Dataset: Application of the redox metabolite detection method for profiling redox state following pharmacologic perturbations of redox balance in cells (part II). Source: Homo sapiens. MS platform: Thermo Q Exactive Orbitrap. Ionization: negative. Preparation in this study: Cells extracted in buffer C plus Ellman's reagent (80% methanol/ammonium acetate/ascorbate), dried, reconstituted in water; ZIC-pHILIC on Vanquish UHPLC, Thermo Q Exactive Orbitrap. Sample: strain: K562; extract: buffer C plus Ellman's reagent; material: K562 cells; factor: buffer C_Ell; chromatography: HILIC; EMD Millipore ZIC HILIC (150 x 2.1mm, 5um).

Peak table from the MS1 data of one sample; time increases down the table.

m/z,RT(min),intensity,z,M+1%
892.576,1.67,4.6e5,1,40
894.591,1.67,4.5e5,-,-
699.500,1.67,4.2e5,1,43
337.206,1.67,3.9e5,-,-
397.227,1.67,3.9e5,1,19
762.514,1.67,3.3e5,-,-
326.188,1.67,3.2e5,1,14
309.280,1.67,3.2e5,-,-
671.468,1.67,3.0e5,1,41
765.528,1.67,2.9e5,-,-
381.232,1.67,2.3e5,-,-
465.289,1.67,2.2e5,1,35
816.545,1.67,2.2e5,-,-
313.079,1.67,2.0e5,-,-
485.279,1.67,1.4e5,-,-
390.269,1.67,1.3e5,-,-
94.068,1.67,1.1e5,-,-
698.517,1.67,1.1e5,-,-
467.306,1.67,1.1e5,-,-
325.275,1.67,9.3e4,-,-
258.122,1.67,8.8e4,-,-
327.291,1.67,8.2e4,-,-
286.135,1.67,8.1e4,-,-
327.181,1.67,7.9e4,-,-
508.474,1.67,6.8e4,-,-
686.481,1.67,6.1e4,-,-
266.119,1.69,1.4e5,-,-
410.001,1.69,1.4e5,-,-
644.601,1.69,1.2e5,-,-
362.238,1.69,1.0e5,-,-
353.201,1.71,8.8e5,-,-
336.328,1.71,5.6e5,-,-
388.253,1.71,5.4e5,1,15
297.153,1.71,5.3e5,-,-
388.156,1.71,5.2e5,-,-
716.527,1.71,4.8e5,-,-
714.512,1.71,4.7e5,-,-
778.565,1.71,4.3e5,-,-
327.233,1.71,4.0e5,1,15
269.249,1.71,3.9e5,-,-
